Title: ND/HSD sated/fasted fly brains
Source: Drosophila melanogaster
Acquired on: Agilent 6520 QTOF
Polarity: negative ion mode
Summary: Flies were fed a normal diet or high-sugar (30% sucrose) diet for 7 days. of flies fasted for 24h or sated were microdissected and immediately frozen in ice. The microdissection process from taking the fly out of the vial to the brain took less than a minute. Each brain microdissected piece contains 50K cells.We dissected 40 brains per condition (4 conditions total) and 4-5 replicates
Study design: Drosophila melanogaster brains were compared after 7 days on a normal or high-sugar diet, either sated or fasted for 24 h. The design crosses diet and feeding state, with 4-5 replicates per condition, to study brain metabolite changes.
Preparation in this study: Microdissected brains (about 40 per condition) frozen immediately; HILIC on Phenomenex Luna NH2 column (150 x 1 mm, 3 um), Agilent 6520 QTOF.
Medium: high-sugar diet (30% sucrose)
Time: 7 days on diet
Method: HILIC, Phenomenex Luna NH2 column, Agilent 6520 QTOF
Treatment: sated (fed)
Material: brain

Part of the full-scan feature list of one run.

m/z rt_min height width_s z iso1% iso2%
609.009 12.81 1.2e3 8 - - -
470.068 12.81 1.2e3 8 - - -
650.898 12.81 1.1e3 10 - - -
405.011 12.81 1.0e3 8 - - -
175.085 12.83 2.6e3 8 - - -
492.940 12.83 2.1e3 8 - - -
423.030 12.83 1.8e3 7 - - -
470.977 12.83 1.7e3 8 - - -
99.044 12.83 1.5e3 8 - - -
330.030 12.83 1.4e3 8 - - -
710.881 12.83 1.4e3 6 - - -
706.014 12.83 1.3e3 8 - - -
259.030 12.83 1.1e3 8 - - -
194.982 12.83 1.1e3 9 - - -
413.035 12.83 1.0e3 8 - - -
568.905 12.83 1.0e3 8 - - -
224.067 12.83 9.9e2 7 - - -
136.977 12.83 8.1e2 7 - - -
548.951 12.85 1.1e3 11 - - -
574.902 12.86 2.1e3 17 - - -
388.938 12.86 1.8e3 16 - - -
306.025 12.86 1.6e3 22 - - -
575.992 12.86 1.0e3 15 - - -
378.933 12.86 7.7e2 8 - - -
157.165 12.88 1.5e3 8 - - -
392.978 12.88 1.4e3 8 - - -
294.945 12.88 1.1e3 8 - - -
334.939 12.88 9.6e2 8 - - -
183.047 12.88 9.4e2 8 - - -
354.858 12.90 8.4e2 15 - - -
224.933 12.90 8.0e2 21 - - -
205.013 12.91 3.4e3 8 - - -
615.009 12.91 3.2e3 8 - - -
516.985 12.91 3.2e3 8 - - -
188.982 12.91 3.1e3 8 - - -
127.041 12.91 1.9e3 8 - - -
95.018 12.91 1.4e3 8 - - -
434.902 12.91 9.1e2 8 - - -
222.934 12.95 2.6e3 39 - - -
598.951 12.95 2.4e3 26 - - -
